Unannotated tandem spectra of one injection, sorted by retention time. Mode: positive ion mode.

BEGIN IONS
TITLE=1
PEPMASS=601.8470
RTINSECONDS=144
601.8417 28
525.2838 13
523.2834 14
445.7472 10
419.2217 14
399.3401 18
398.3423 60
391.2025 13
388.6877 12
338.2037 15
337.2038 23
331.1711 10
302.0094 10
295.1171 10
275.9968 18
243.1207 16
234.9854 10
221.1390 46
188.0969 10
180.1006 14
178.1108 13
177.1115 82
176.9861 10
144.0791 18
133.0848 100
129.1030 10
89.0568 9
END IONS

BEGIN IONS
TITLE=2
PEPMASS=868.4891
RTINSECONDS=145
866.4931 100
END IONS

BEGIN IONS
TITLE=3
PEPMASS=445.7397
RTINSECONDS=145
445.7462 63
431.3364 4
430.3313 60
430.2554 2
428.3119 2
400.3461 9
399.3456 32
398.3412 100
383.2928 6
380.3341 2
303.1150 3
277.0972 4
274.2224 5
273.2217 26
255.2148 10
251.0795 12
233.0689 9
207.0539 9
189.0440 3
181.0389 5
163.0267 5
161.1289 10
128.0725 2
98.0944 9
END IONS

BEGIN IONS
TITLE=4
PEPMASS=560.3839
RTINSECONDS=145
558.3801 100
END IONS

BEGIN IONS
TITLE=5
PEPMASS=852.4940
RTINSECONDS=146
850.4952 100
END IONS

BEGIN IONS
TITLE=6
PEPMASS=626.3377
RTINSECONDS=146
624.0353 29
623.0314 100
622.0309 4
559.0197 4
542.0116 4
541.0096 11
540.0049 3
478.9925 3
394.9753 2
393.9727 3
283.1740 3
221.1371 2
177.1107 6
133.0847 8
END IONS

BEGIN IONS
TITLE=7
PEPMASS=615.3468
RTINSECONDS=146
595.3326 10
595.2888 7
569.3082 6
551.2999 7
525.2802 7
523.2761 7
447.7041 6
437.2400 9
398.3485 12
393.2119 7
391.1954 8
309.1992 6
287.1988 6
287.1486 7
283.1801 13
243.1272 9
221.1395 35
220.1166 6
199.1002 7
188.1053 6
178.1149 10
177.1112 86
133.0840 100
131.0725 23
129.1012 7
102.0631 9
89.0587 43
87.0427 8
END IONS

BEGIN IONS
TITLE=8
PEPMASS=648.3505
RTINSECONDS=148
646.3688 41
645.8579 56
645.3543 53
507.2678 14
283.1758 15
265.1707 13
232.1275 16
221.1378 32
188.1040 25
177.1116 65
166.0911 36
144.0759 51
135.1036 16
133.0846 100
89.0573 19
END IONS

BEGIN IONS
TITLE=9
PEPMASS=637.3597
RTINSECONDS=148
613.3404 5
611.3357 5
602.0298 11
551.3023 5
523.2745 5
510.2274 5
479.2520 4
437.2299 8
435.2250 4
419.2259 5
375.1956 6
331.1711 5
303.1388 5
287.1440 5
283.1736 8
239.1542 4
236.1073 6
221.1366 21
188.0706 4
178.1133 7
177.1115 66
144.0753 8
134.0881 14
133.0840 100
131.0681 5
113.0592 5
89.0574 19
87.0435 7
END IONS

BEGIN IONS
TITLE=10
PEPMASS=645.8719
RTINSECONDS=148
644.0178 8
569.3383 6
376.1878 7
375.2066 6
331.1659 9
309.1902 10
287.1492 11
283.1745 16
265.1631 8
222.1427 7
221.1364 21
199.0927 8
188.1006 22
178.1129 10
177.1116 79
175.0942 6
166.0901 14
155.1003 12
144.0772 21
134.0862 6
133.0841 100
131.0697 16
113.0594 6
102.0660 9
89.0568 29
END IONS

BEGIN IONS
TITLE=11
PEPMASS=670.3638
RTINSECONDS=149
668.3707 41
667.8738 51
667.3707 70
221.1376 28
210.1174 21
188.1025 35
177.1114 83
166.0896 33
144.0771 50
133.0847 100
89.0591 27
END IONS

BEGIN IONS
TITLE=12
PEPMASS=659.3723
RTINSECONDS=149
657.3693 6
655.3556 4
611.3321 4
567.2980 4
551.2977 4
507.2785 6
419.2300 4
393.2054 3
331.1722 8
309.1923 4
287.1459 7
283.1727 11
243.1185 4
239.1490 4
222.1397 4
221.1376 21
199.0928 4
188.1020 5
178.1148 4
177.1121 64
166.0915 10
144.0780 8
134.0892 4
133.0847 100
131.0678 4
117.0886 5
102.0653 6
89.0585 21
END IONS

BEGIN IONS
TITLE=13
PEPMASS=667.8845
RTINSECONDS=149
622.0294 11
613.3409 7
523.2726 9
463.2514 7
391.1993 7
375.2013 6
331.1776 7
287.1491 6
283.1765 13
221.1366 29
210.1172 12
199.0924 8
188.1055 16
178.1139 11
177.1115 77
175.0978 7
166.0895 28
155.0954 6
144.0758 42
134.0874 9
133.0852 100
131.0692 9
89.0588 14
END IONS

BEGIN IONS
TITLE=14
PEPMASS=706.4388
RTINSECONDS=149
704.4362 100
704.3207 5
181.0459 3
END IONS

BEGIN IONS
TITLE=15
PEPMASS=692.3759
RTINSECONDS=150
690.3869 34
689.8806 58
689.3814 69
283.1734 16
232.1309 18
221.1389 30
210.1165 28
188.1028 57
177.1110 88
166.0902 61
144.0757 42
133.0845 100
89.0589 24
END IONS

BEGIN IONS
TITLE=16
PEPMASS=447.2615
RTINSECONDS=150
445.3185 5
431.3383 22
430.3308 100
428.3159 4
383.3024 5
277.0935 7
273.2227 12
271.2106 6
255.2071 9
253.1925 5
218.1017 4
196.0878 5
178.0873 4
177.1672 4
177.1126 31
175.1126 4
163.1112 6
161.1346 7
134.0871 4
133.0852 74
131.0693 5
128.0697 11
124.0796 4
123.0420 5
115.0717 4
102.0634 5
89.0574 30
87.0427 5
END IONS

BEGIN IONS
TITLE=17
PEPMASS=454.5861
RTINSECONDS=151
438.2432 7
437.2354 21
394.2136 7
393.2057 25
375.2011 9
349.1893 14
331.1751 8
305.1563 21
283.1720 8
277.0952 10
251.0794 9
239.0678 8
233.0657 8
221.1380 18
207.0528 7
199.0757 62
177.1137 54
146.0901 7
136.0753 7
134.0872 14
133.0854 100
89.0585 38
87.0448 8
END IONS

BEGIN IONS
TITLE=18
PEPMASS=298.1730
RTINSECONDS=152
286.1627 23
285.1601 100
272.1532 35
271.1440 35
270.1344 19
269.1294 14
227.1517 18
226.1455 24
225.1390 41
214.1393 10
213.1387 42
212.1308 36
211.1230 31
198.1154 32
197.1045 11
194.0808 10
180.1016 43
178.0849 38
166.0864 82
160.0707 12
152.0691 35
148.0728 10
134.0941 16
126.0898 49
124.0743 17
122.0934 17
120.0804 15
108.0803 16
END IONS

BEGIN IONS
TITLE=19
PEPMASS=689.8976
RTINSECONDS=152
633.2956 4
602.0182 4
595.3458 6
540.0016 3
524.1830 5
470.2658 3
309.1864 4
283.1756 8
265.1657 4
243.1204 5
221.1371 18
210.1147 5
188.1017 13
177.1117 67
175.0972 8
166.0892 7
155.0974 6
146.0947 7
144.0770 9
134.0880 8
133.0849 100
131.0701 10
124.0783 5
117.0899 6
113.0605 4
102.0663 8
89.0578 15
87.0424 5
END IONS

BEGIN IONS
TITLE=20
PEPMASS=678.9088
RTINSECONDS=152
657.3598 6
640.2964 6
623.1997 15
595.3463 12
514.2343 8
481.2700 6
470.2687 9
463.2511 6
437.2423 6
349.1945 7
331.1732 6
283.1740 10
265.1678 8
221.1389 16
221.0805 77
217.0780 7
207.0629 20
188.1051 6
179.0679 10
177.1109 65
175.0928 8
166.0861 6
155.0980 7
146.0911 8
133.0852 100
113.0569 13
89.0574 24
87.0430 10
END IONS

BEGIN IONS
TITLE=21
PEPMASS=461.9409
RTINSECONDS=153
460.1936 4
442.2515 3
273.2161 3
251.0769 8
239.1399 3
233.0733 6
221.1398 5
207.1164 4
207.0531 4
205.0839 4
205.0174 6
182.0714 5
178.1060 4
177.1130 30
174.0706 3
159.1016 4
152.0735 3
137.0950 4
136.0720 3
134.0893 18
133.0841 100
117.0874 4
115.0752 8
113.0560 7
102.0668 11
91.0647 4
89.0582 41
87.0408 8
END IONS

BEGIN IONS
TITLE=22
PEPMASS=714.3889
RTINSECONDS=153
712.8875 3
712.3998 9
712.2928 9
711.8956 8
711.3945 13
653.2224 3
309.1910 3
265.1652 3
252.0950 13
251.0907 100
232.1294 2
221.1367 7
210.1176 3
208.0695 4
207.0658 19
188.1014 9
179.0699 7
178.1174 3
177.1120 23
175.0388 5
166.0908 8
147.0436 6
146.0956 2
144.0763 12
133.0848 28
119.0484 3
117.0910 2
89.0572 8
END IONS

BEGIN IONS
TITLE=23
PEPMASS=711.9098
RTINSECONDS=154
523.2650 4
283.1752 7
265.1645 4
252.0956 13
251.0905 100
239.1519 5
221.1386 13
207.0647 22
199.1264 4
188.1048 7
179.0709 6
178.1167 3
177.1125 46
175.0932 4
175.0392 4
166.0906 9
159.1025 3
155.0979 5
147.0438 6
146.0945 8
144.0757 10
133.0845 80
131.0703 5
124.0808 6
117.0907 4
113.0584 5
102.0661 10
89.0584 15
END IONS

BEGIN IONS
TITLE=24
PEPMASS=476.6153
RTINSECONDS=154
437.2322 5
326.1533 3
321.1263 4
287.1469 3
283.1758 4
277.0918 3
251.0790 6
239.1492 8
233.0677 3
221.1382 8
218.0968 4
207.0493 5
195.0977 3
177.1121 37
175.0993 7
163.0248 3
159.1026 3
146.0948 4
134.0876 5
133.0841 100
131.0677 5
117.0898 6
113.0587 9
111.0714 5
102.0626 10
89.0583 58
87.0416 8
80.0560 4
END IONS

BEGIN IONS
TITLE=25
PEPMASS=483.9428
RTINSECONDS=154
482.2639 8
481.2610 17
479.2444 6
438.2418 6
437.2358 18
435.2191 7
419.2243 7
393.2056 24
349.1833 17
331.1697 8
305.1607 6
287.1466 6
283.1789 8
251.0780 14
243.1225 6
239.1509 7
221.1387 9
178.1149 9
177.1122 46
175.0928 6
146.0927 11
134.0879 8
133.0848 100
124.0807 7
113.0599 7
102.0662 11
89.0579 42
87.0442 10
END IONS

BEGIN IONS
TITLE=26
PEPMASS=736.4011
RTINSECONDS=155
734.4100 21
733.9139 24
733.4081 35
727.4055 5
430.3284 15
287.1450 6
283.1754 10
265.1663 6
221.1388 30
199.1220 6
188.1037 28
178.1137 7
177.1121 78
175.0947 14
166.0881 30
155.0952 10
146.0914 13
144.0762 36
134.0874 10
133.0842 100
131.0694 8
124.0802 19
113.0576 5
102.0667 8
89.0581 24
END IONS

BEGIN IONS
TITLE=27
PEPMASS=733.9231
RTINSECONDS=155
701.3917 5
655.3583 4
569.3156 5
430.3287 10
309.1891 4
283.1749 8
265.1577 6
254.1404 5
239.1494 4
232.1291 6
222.1423 4
221.1375 23
210.1156 9
199.1264 5
188.1052 9
178.1165 9
177.1106 64
175.0952 8
166.0898 18
155.0992 4
146.0920 13
144.0766 22
134.0880 8
133.0844 100
124.0772 8
117.0900 10
102.0678 6
89.0588 21
END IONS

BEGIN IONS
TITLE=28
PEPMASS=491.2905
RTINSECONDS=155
481.2594 3
475.3681 3
474.3562 15
393.2122 2
299.2418 3
287.1445 3
283.1747 4
277.0940 5
251.0795 7
239.1522 5
233.0702 2
221.1398 6
207.0565 3
196.0869 3
177.1112 41
175.0986 4
159.1005 5
147.0390 2
146.0928 2
134.0867 5
133.0851 100
131.0692 6
117.0880 4
113.0592 6
102.0664 11
89.0576 59
87.0428 13
80.0537 2
END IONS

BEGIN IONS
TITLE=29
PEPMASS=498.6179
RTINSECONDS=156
481.2600 19
479.2463 5
463.2554 5
437.2339 17
435.2143 8
419.2267 6
393.2093 17
375.2038 5
349.1836 11
331.1711 5
305.1635 7
287.1468 6
251.0789 6
243.1192 5
221.1364 14
177.1112 64
146.0919 8
134.0878 12
133.0844 100
131.0690 7
124.0788 7
117.0883 5
102.0668 10
89.0579 28
END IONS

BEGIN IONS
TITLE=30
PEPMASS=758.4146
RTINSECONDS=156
756.4277 19
755.9365 18
755.4223 35
701.3869 6
569.3116 6
375.1992 5
283.1727 10
265.1636 6
232.1290 9
221.1373 24
210.1159 18
188.1018 26
177.1125 73
175.0954 11
166.0892 36
146.0921 6
144.0756 37
134.0904 11
133.0851 100
102.0651 7
89.0587 14
87.0422 10
END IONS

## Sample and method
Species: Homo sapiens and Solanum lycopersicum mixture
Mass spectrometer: maXis
Serum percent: 0
Extract: 70/30 methanol/water, SPE Oasis HLB
Material: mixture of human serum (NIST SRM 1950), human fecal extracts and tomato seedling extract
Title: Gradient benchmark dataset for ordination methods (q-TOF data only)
